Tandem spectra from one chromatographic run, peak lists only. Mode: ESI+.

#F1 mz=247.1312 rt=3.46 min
1. m/z 146.0231 intensidad 100
2. m/z 203.0801 intensidad 43
3. m/z 175.0493 intensidad 28
4. m/z 193.0600 intensidad 11
5. m/z 147.0251 intensidad 10
6. m/z 163.0489 intensidad 5

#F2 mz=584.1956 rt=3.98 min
1. m/z 357.1852 intensidad 100
2. m/z 179.0484 intensidad 96
3. m/z 308.0898 intensidad 71
4. m/z 254.1572 intensidad 52
5. m/z 197.1535 intensidad 49
6. m/z 233.0593 intensidad 39
7. m/z 162.0214 intensidad 38
8. m/z 211.1138 intensidad 36
9. m/z 179.1421 intensidad 23
10. m/z 358.1898 intensidad 21
11. m/z 429.2071 intensidad 14
12. m/z 309.0926 intensidad 12
13. m/z 198.1566 intensidad 11
14. m/z 245.0588 intensidad 11
15. m/z 255.1579 intensidad 10
16. m/z 504.2342 intensidad 10
17. m/z 339.1744 intensidad 9
18. m/z 130.0481 intensidad 9

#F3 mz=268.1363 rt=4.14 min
1. m/z 146.0229 intensidad 100
2. m/z 203.0808 intensidad 80
3. m/z 175.0495 intensidad 36
4. m/z 193.0595 intensidad 18
5. m/z 163.0498 intensidad 14
6. m/z 147.0262 intensidad 10
7. m/z 204.0841 intensidad 9

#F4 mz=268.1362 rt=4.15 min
1. m/z 146.0230 intensidad 100
2. m/z 203.0811 intensidad 69
3. m/z 175.0499 intensidad 30
4. m/z 193.0606 intensidad 13
5. m/z 163.0496 intensidad 12
6. m/z 147.0253 intensidad 9
7. m/z 204.0844 intensidad 8

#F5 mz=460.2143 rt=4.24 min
1. m/z 184.1078 intensidad 100
2. m/z 138.1016 intensidad 49
3. m/z 185.1088 intensidad 12
4. m/z 197.1526 intensidad 11
5. m/z 140.1181 intensidad 6
6. m/z 139.1029 intensidad 4

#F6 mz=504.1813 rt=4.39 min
1. m/z 380.2360 intensidad 100
2. m/z 321.1625 intensidad 71
3. m/z 381.2369 intensidad 25
4. m/z 322.1694 intensidad 17
5. m/z 382.2326 intensidad 13
6. m/z 265.1386 intensidad 11
7. m/z 424.2276 intensidad 8
8. m/z 127.0357 intensidad 7
9. m/z 195.1333 intensidad 5

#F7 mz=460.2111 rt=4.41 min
1. m/z 184.1076 intensidad 100
2. m/z 138.1023 intensidad 49
3. m/z 197.1532 intensidad 36
4. m/z 185.1108 intensidad 10
5. m/z 140.1185 intensidad 6
6. m/z 139.1072 intensidad 5
7. m/z 198.1566 intensidad 4

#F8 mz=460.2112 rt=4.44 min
1. m/z 184.1080 intensidad 100
2. m/z 138.1021 intensidad 67
3. m/z 197.1542 intensidad 30
4. m/z 185.1106 intensidad 11
5. m/z 169.1580 intensidad 7
6. m/z 140.1162 intensidad 6
7. m/z 198.1573 intensidad 5
8. m/z 139.1048 intensidad 5
9. m/z 321.1227 intensidad 5
10. m/z 303.1099 intensidad 4

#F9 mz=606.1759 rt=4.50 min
1. m/z 330.0724 intensidad 100
2. m/z 526.2204 intensidad 16
3. m/z 331.0724 intensidad 12
4. m/z 201.0313 intensidad 5
5. m/z 332.0739 intensidad 5
6. m/z 313.0469 intensidad 4
7. m/z 527.2215 intensidad 4

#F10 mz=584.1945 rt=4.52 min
1. m/z 357.1844 intensidad 100
2. m/z 179.0479 intensidad 70
3. m/z 197.1538 intensidad 56
4. m/z 308.0908 intensidad 50
5. m/z 211.1155 intensidad 48
6. m/z 254.1569 intensidad 46
7. m/z 162.0215 intensidad 36
8. m/z 179.1428 intensidad 29
9. m/z 233.0576 intensidad 29
10. m/z 358.1872 intensidad 20
11. m/z 429.2059 intensidad 16
12. m/z 309.0953 intensidad 12
13. m/z 255.1606 intensidad 11
14. m/z 504.2376 intensidad 9
15. m/z 130.0496 intensidad 8
16. m/z 76.0215 intensidad 8
17. m/z 339.1731 intensidad 8
18. m/z 177.0315 intensidad 8

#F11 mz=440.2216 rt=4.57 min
1. m/z 396.2319 intensidad 100
2. m/z 281.1310 intensidad 82
3. m/z 185.0991 intensidad 65
4. m/z 337.1578 intensidad 42
5. m/z 141.0470 intensidad 31
6. m/z 397.2352 intensidad 27
7. m/z 127.0307 intensidad 22
8. m/z 319.1458 intensidad 22
9. m/z 282.1369 intensidad 17
10. m/z 184.0892 intensidad 16
11. m/z 197.0718 intensidad 15
12. m/z 338.1563 intensidad 13
13. m/z 398.2317 intensidad 12
14. m/z 126.0237 intensidad 10
15. m/z 186.0988 intensidad 7
16. m/z 320.1524 intensidad 5
17. m/z 198.1092 intensidad 5
18. m/z 340.2029 intensidad 5

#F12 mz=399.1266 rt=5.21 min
1. m/z 353.0938 intensidad 100
2. m/z 371.1029 intensidad 35
3. m/z 335.0828 intensidad 29
4. m/z 298.9896 intensidad 20
5. m/z 317.0712 intensidad 20
6. m/z 354.0967 intensidad 16
7. m/z 199.0049 intensidad 15
8. m/z 331.0303 intensidad 8
9. m/z 349.0397 intensidad 6
10. m/z 369.0688 intensidad 6
11. m/z 353.0280 intensidad 5

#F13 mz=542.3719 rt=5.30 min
1. m/z 542.3698 intensidad 100
2. m/z 210.1850 intensidad 80
3. m/z 203.0807 intensidad 18
4. m/z 316.1646 intensidad 12
5. m/z 211.1904 intensidad 11
6. m/z 390.2494 intensidad 10
7. m/z 274.1533 intensidad 8
8. m/z 281.2604 intensidad 7
9. m/z 153.1279 intensidad 6
10. m/z 525.3536 intensidad 4
11. m/z 282.2641 intensidad 3

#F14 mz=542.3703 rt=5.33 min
1. m/z 542.3701 intensidad 100
2. m/z 210.1851 intensidad 94
3. m/z 211.1880 intensidad 21
4. m/z 316.1662 intensidad 17
5. m/z 203.0796 intensidad 15
6. m/z 390.2475 intensidad 9
7. m/z 281.2575 intensidad 9
8. m/z 153.1255 intensidad 7
9. m/z 274.1563 intensidad 6

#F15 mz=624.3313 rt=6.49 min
1. m/z 622.0289 intensidad 100
2. m/z 361.2735 intensidad 11
3. m/z 540.0057 intensidad 10
4. m/z 477.9893 intensidad 4

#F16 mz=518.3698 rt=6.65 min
1. m/z 337.2747 intensidad 100
2. m/z 324.3223 intensidad 23
3. m/z 342.3333 intensidad 13
4. m/z 518.3645 intensidad 12
5. m/z 350.2692 intensidad 11
6. m/z 173.0185 intensidad 11
7. m/z 155.0113 intensidad 10
8. m/z 98.9822 intensidad 8
9. m/z 500.3630 intensidad 8
10. m/z 184.0736 intensidad 7
11. m/z 263.2342 intensidad 6
12. m/z 343.3376 intensidad 6
13. m/z 325.3260 intensidad 5
14. m/z 366.3316 intensidad 4
15. m/z 109.1017 intensidad 4

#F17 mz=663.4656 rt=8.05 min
1. m/z 663.4651 intensidad 100
2. m/z 622.0271 intensidad 10

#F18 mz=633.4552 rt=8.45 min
1. m/z 633.4545 intensidad 100
2. m/z 633.3620 intensidad 3

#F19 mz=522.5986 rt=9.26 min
1. m/z 522.5964 intensidad 100
2. m/z 184.0705 intensidad 3
3. m/z 270.3142 intensidad 2

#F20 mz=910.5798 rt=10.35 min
1. m/z 607.5101 intensidad 100
2. m/z 305.9794 intensidad 69
3. m/z 608.5124 intensidad 36
4. m/z 188.0900 intensidad 34
5. m/z 305.2847 intensidad 25
6. m/z 359.2615 intensidad 18
7. m/z 306.9779 intensidad 16
8. m/z 560.2738 intensidad 14
9. m/z 184.0741 intensidad 12
10. m/z 152.0724 intensidad 12
11. m/z 609.5137 intensidad 12
12. m/z 611.5059 intensidad 12
13. m/z 220.0359 intensidad 10
14. m/z 286.0676 intensidad 10
15. m/z 826.5413 intensidad 9
16. m/z 874.5707 intensidad 9
17. m/z 206.1032 intensidad 8
18. m/z 561.2853 intensidad 8

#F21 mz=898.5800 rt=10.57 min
1. m/z 595.5104 intensidad 100
2. m/z 596.5130 intensidad 55
3. m/z 293.2852 intensidad 36
4. m/z 188.0907 intensidad 21
5. m/z 359.2608 intensidad 18
6. m/z 286.0916 intensidad 17
7. m/z 560.2790 intensidad 16
8. m/z 898.5856 intensidad 10
9. m/z 304.0811 intensidad 10
10. m/z 814.5432 intensidad 10
11. m/z 268.0826 intensidad 9
12. m/z 152.0731 intensidad 8
13. m/z 597.5133 intensidad 8
14. m/z 294.2888 intensidad 7
15. m/z 220.0389 intensidad 7
16. m/z 862.5456 intensidad 7
17. m/z 135.1158 intensidad 6
18. m/z 815.5350 intensidad 6

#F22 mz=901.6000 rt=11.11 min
1. m/z 901.5977 intensidad 100
2. m/z 707.4539 intensidad 5
3. m/z 533.3275 intensidad 4
4. m/z 881.5844 intensidad 4

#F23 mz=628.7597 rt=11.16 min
1. m/z 628.7604 intensidad 100
2. m/z 629.0934 intensidad 90
3. m/z 628.4145 intensidad 11
4. m/z 628.0905 intensidad 6

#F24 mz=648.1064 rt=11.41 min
1. m/z 648.1060 intensidad 100
2. m/z 632.4282 intensidad 7

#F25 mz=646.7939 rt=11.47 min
1. m/z 447.2918 intensidad 100
2. m/z 475.2864 intensidad 80
3. m/z 452.2913 intensidad 74
4. m/z 632.7521 intensidad 68
5. m/z 389.2497 intensidad 66
6. m/z 632.4248 intensidad 63

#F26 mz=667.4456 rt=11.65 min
1. m/z 667.4489 intensidad 100
2. m/z 591.3780 intensidad 5
3. m/z 475.2895 intensidad 5
4. m/z 438.3017 intensidad 4
5. m/z 621.4200 intensidad 4

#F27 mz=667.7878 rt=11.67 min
1. m/z 667.7871 intensidad 100
2. m/z 215.1444 intensidad 6
3. m/z 651.7687 intensidad 6
4. m/z 467.3105 intensidad 6
5. m/z 365.2226 intensidad 5
6. m/z 475.2849 intensidad 4
7. m/z 409.2676 intensidad 4

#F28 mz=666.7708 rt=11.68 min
1. m/z 666.7719 intensidad 100
2. m/z 651.7713 intensidad 11
3. m/z 510.3279 intensidad 8
4. m/z 394.2406 intensidad 6
5. m/z 533.3527 intensidad 6
6. m/z 438.7833 intensidad 5
7. m/z 389.2527 intensidad 5

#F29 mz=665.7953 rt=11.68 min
1. m/z 652.1065 intensidad 100
2. m/z 652.4461 intensidad 90
3. m/z 651.4386 intensidad 87
4. m/z 651.7629 intensidad 84
5. m/z 452.2840 intensidad 81

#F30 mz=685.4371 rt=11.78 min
1. m/z 685.4370 intensidad 100
2. m/z 665.4570 intensidad 1

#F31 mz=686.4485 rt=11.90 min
1. m/z 686.4507 intensidad 100
2. m/z 671.1199 intensidad 4
3. m/z 683.4427 intensidad 3
4. m/z 533.3291 intensidad 3
5. m/z 671.7906 intensidad 3
6. m/z 409.2658 intensidad 3
7. m/z 452.2869 intensidad 3
8. m/z 87.0448 intensidad 3
9. m/z 679.4628 intensidad 3

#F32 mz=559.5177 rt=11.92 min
1. m/z 559.5197 intensidad 100
2. m/z 559.4064 intensidad 2

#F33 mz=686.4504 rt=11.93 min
1. m/z 686.4517 intensidad 100
2. m/z 683.4463 intensidad 9
3. m/z 671.4587 intensidad 9
4. m/z 671.1224 intensidad 6
5. m/z 533.3256 intensidad 6
6. m/z 620.4338 intensidad 6
7. m/z 684.4373 intensidad 5
8. m/z 671.7903 intensidad 5

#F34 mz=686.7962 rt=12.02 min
1. m/z 686.8013 intensidad 100
2. m/z 380.2455 intensidad 6

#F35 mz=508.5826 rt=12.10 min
1. m/z 508.5817 intensidad 100
2. m/z 505.3297 intensidad 5

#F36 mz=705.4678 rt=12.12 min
1. m/z 705.4641 intensidad 100
2. m/z 690.1257 intensidad 11
3. m/z 649.4095 intensidad 8
4. m/z 452.2834 intensidad 8
5. m/z 533.3251 intensidad 7

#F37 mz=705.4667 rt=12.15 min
1. m/z 705.4633 intensidad 100
2. m/z 690.4655 intensidad 10
3. m/z 423.2632 intensidad 9
4. m/z 475.2861 intensidad 7
5. m/z 690.8050 intensidad 7
6. m/z 452.7873 intensidad 6

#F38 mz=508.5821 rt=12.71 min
1. m/z 508.5822 intensidad 100
2. m/z 506.5695 intensidad 4

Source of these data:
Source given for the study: food metagenome
Acquired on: maXis
Sample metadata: method: dilution 5x; material: red worms
Data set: GFOP - subsets - Qemistree
